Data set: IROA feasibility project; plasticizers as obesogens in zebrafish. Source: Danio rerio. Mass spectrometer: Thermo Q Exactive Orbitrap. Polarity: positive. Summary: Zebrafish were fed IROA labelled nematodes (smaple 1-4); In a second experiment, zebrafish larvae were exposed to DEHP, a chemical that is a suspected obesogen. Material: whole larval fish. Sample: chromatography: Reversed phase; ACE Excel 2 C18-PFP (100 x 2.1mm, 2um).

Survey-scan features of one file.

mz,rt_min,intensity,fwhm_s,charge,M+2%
81.520,15.85,3.9e4,2,-,-
242.391,15.86,1.2e5,2,-,-
924.269,15.86,5.0e4,11,-,-
98.071,15.86,4.1e4,47,-,-
81.520,15.87,4.1e4,6,-,-
90.526,15.88,9.6e4,5,-,-
85.076,15.88,1.4e5,1,-,-
113.071,15.89,4.0e4,4,-,-
83.081,15.89,4.0e4,2,-,-
83.040,15.90,4.1e4,6,-,-
71.085,15.91,5.4e4,5,-,-
123.079,15.92,3.8e4,1,-,-
242.182,15.94,6.9e4,3,1,-
242.379,15.94,5.0e4,4,-,-
85.076,15.96,9.9e4,1,-,-
85.076,16.02,1.1e5,1,-,-
90.526,16.03,8.4e4,16,-,-
259.189,16.03,4.6e4,4,1,-
337.235,16.04,3.2e5,4,1,-
332.278,16.04,2.6e5,3,1,2
85.076,16.05,1.0e5,1,-,-
452.240,16.06,2.5e5,104,-,-
88.076,16.06,1.2e5,4,-,-
313.272,16.07,1.7e5,4,1,-
94.065,16.07,5.8e4,203,-,-
85.076,16.07,9.7e4,1,-,-
255.231,16.08,8.0e4,4,1,-
256.263,16.09,2.0e5,4,1,-
88.076,16.10,1.1e5,1,1,-
389.268,16.10,7.7e4,3,1,-
85.076,16.11,1.6e5,1,-,-
81.045,16.11,1.4e5,1,-,-
127.111,16.14,2.6e5,3,1,-
88.076,16.14,1.3e5,3,-,-
422.291,16.14,6.0e4,3,1,-
427.243,16.14,4.2e4,3,1,-
85.076,16.15,1.6e5,1,-,-
126.077,16.16,3.8e4,19,-,-
282.279,16.17,1.5e5,3,1,-
88.076,16.17,1.2e5,2,-,-
85.076,16.17,1.2e5,1,-,-
88.076,16.20,1.3e5,2,-,-
85.076,16.21,1.1e5,2,-,-
131.533,16.21,4.4e4,71,-,-
393.200,16.24,6.2e4,35,-,-
90.526,16.26,7.7e4,1,-,-
85.076,16.27,9.9e4,1,-,-
434.467,16.27,4.4e4,3,1,-
453.242,16.29,7.1e4,98,-,-
88.076,16.30,1.2e5,7,-,-
85.076,16.30,1.0e5,1,-,-
90.526,16.30,7.0e4,4,-,-
463.361,16.35,6.9e4,22,-,-
88.076,16.35,1.2e5,3,-,-
467.317,16.37,3.2e5,24,1,-
445.334,16.37,1.9e5,23,-,-
85.076,16.39,1.5e5,1,-,-
88.076,16.39,1.3e5,1,-,-
433.991,16.39,4.1e4,3,-,-
90.526,16.41,7.9e4,16,-,-
446.338,16.42,5.1e4,24,1,-
405.262,16.42,4.0e4,5,-,-
462.360,16.42,2.5e5,23,-,-
88.076,16.44,1.3e5,3,-,-
85.076,16.45,9.6e4,1,-,-
90.976,16.47,1.3e5,38,-,-
88.076,16.48,1.1e5,2,-,-
179.070,16.49,5.3e4,4,-,-
85.076,16.49,1.0e5,1,-,-
99.531,16.50,9.6e4,32,-,-
716.524,16.50,5.4e4,22,-,-
434.465,16.51,3.9e4,11,-,-
88.076,16.53,1.3e5,3,1,-
85.076,16.55,1.0e5,1,-,-
433.988,16.56,3.9e4,4,-,-
798.330,16.56,5.1e4,73,-,-
369.350,16.60,1.5e5,117,-,-
780.553,16.61,1.4e5,58,1,-
279.158,16.63,1.5e5,6,1,-
167.033,16.63,7.4e4,5,-,-
422.327,16.63,7.1e4,5,1,-
436.340,16.63,6.0e4,6,1,-
429.240,16.64,4.4e4,6,-,-
88.076,16.64,1.4e5,7,-,-
71.086,16.64,5.9e4,7,-,-
150.026,16.64,6.1e4,7,-,-
742.535,16.65,4.8e4,20,-,-
415.271,16.65,4.0e4,6,-,-
445.120,16.68,9.8e4,4,1,28
371.100,16.69,2.2e5,3,1,20
223.063,16.69,1.6e5,3,-,-
633.148,16.69,2.3e5,3,1,47
402.357,16.71,4.9e4,5,1,-
90.526,16.71,8.9e4,24,-,-
100.112,16.80,3.8e4,36,-,-
81.520,16.81,3.9e4,3,-,-
158.964,16.82,5.0e4,46,-,-
776.227,16.82,4.0e4,10,1,61
699.593,16.82,6.1e4,23,-,-
81.520,16.83,4.3e4,1,-,-
206.893,16.85,3.9e4,27,-,-
167.012,16.86,4.4e4,22,-,-
80.948,16.87,1.2e5,120,-,-
130.098,16.87,6.6e4,28,-,-
122.096,16.88,4.6e4,18,-,-
141.102,16.89,4.8e4,32,-,-
115.086,16.89,4.6e4,38,-,-
81.520,16.90,4.8e4,5,-,-
82.945,16.90,4.7e4,35,-,-
721.572,16.91,4.6e4,25,-,-
196.864,16.91,3.8e4,30,-,-
90.976,16.91,2.1e5,30,-,-
167.100,16.91,8.1e4,131,-,-
87.055,16.91,7.7e4,41,-,-
206.140,16.92,5.9e4,20,-,-
130.061,16.92,4.7e4,71,-,-
88.076,16.92,1.8e5,22,-,-
160.087,16.93,4.1e4,20,-,-
782.564,16.93,2.4e5,19,-,-
330.204,16.93,8.9e4,40,-,-
177.113,16.93,6.3e4,66,2,-
137.107,16.93,4.3e4,18,-,-
102.535,16.93,4.1e4,2,-,-
218.919,16.93,3.8e4,25,-,-
289.177,16.94,5.2e4,24,-,-
107.967,16.94,9.1e4,130,-,-
353.218,16.94,5.9e4,23,-,-
81.520,16.94,4.7e4,2,-,-
111.066,16.95,1.8e5,19,1,-
226.951,16.95,1.2e5,28,-,-
114.091,16.95,5.1e4,70,-,-
102.074,16.95,2.7e5,30,1,-
216.922,16.95,1.2e5,30,-,-
165.113,16.95,2.5e5,72,-,-
146.980,16.96,2.2e5,36,-,-
104.107,16.96,1.2e5,28,1,-
724.522,16.96,1.1e5,10,1,-
122.547,16.96,1.1e5,17,-,-
94.065,16.98,1.0e5,26,-,-
230.140,16.98,8.9e4,31,-,-
225.135,16.98,5.5e4,30,-,-
84.081,16.98,4.9e4,230,-,-
74.096,16.98,7.1e4,68,-,-
133.076,16.98,6.2e4,19,-,-
123.092,16.99,1.5e5,23,-,-
72.081,16.99,6.9e4,21,-,-
139.097,16.99,5.2e4,15,-,-
81.520,16.99,4.6e4,2,-,-
783.571,17.00,1.1e5,17,-,-
194.118,17.00,6.2e4,29,-,-
71.060,17.01,7.1e4,71,-,-
84.044,17.01,3.0e5,1,-,-
97.052,17.01,1.6e5,2,-,-
114.068,17.01,1.3e5,2,-,-
141.079,17.01,6.8e4,3,-,-
80.049,17.02,2.5e5,4,-,-
233.126,17.02,4.2e4,3,-,-
138.102,17.02,2.5e5,3,-,-
162.090,17.02,1.8e5,3,-,-
147.067,17.02,1.6e5,5,-,-
177.077,17.02,1.5e5,3,-,-
111.092,17.02,1.4e5,3,-,-
81.063,17.02,1.2e5,3,-,-
150.102,17.02,1.0e5,3,-,-
150.090,17.02,8.4e4,3,-,-
127.086,17.02,8.1e4,2,-,-
187.098,17.02,7.3e4,3,-,-
72.068,17.02,5.7e4,3,-,-
76.039,17.02,5.5e4,2,-,-
164.082,17.02,5.2e4,3,-,-
119.048,17.02,4.9e4,1,-,-
101.059,17.02,4.2e4,1,-,-
86.060,17.02,4.1e4,4,-,-
135.066,17.02,1.5e5,16,-,-
154.098,17.02,1.5e5,3,-,-
106.040,17.02,1.3e5,5,-,-
146.071,17.02,1.0e5,4,-,-
139.074,17.02,9.8e4,3,-,-
137.094,17.02,8.4e4,8,-,-
214.108,17.02,6.8e4,3,-,-
181.108,17.02,6.4e4,2,-,-
162.102,17.02,4.7e4,1,-,-
114.078,17.02,4.3e4,3,-,-
136.050,17.03,3.1e5,4,-,-
191.092,17.03,2.3e5,4,-,-
108.037,17.03,1.2e5,1,-,-
119.060,17.03,1.1e5,23,-,-
129.066,17.03,4.6e4,29,-,-
159.066,17.03,2.8e5,6,-,-
152.082,17.03,2.8e5,5,-,-
200.093,17.03,2.3e5,6,-,-
199.085,17.03,1.6e5,4,-,-
112.087,17.03,8.9e4,3,-,-
188.092,17.03,7.6e4,3,-,-
193.103,17.03,5.8e4,2,-,-
119.081,17.03,4.1e4,1,-,-
116.037,17.03,3.8e4,3,-,-
173.082,17.04,1.4e5,7,-,-
107.089,17.04,7.4e4,3,-,-
156.076,17.04,4.0e4,3,-,-
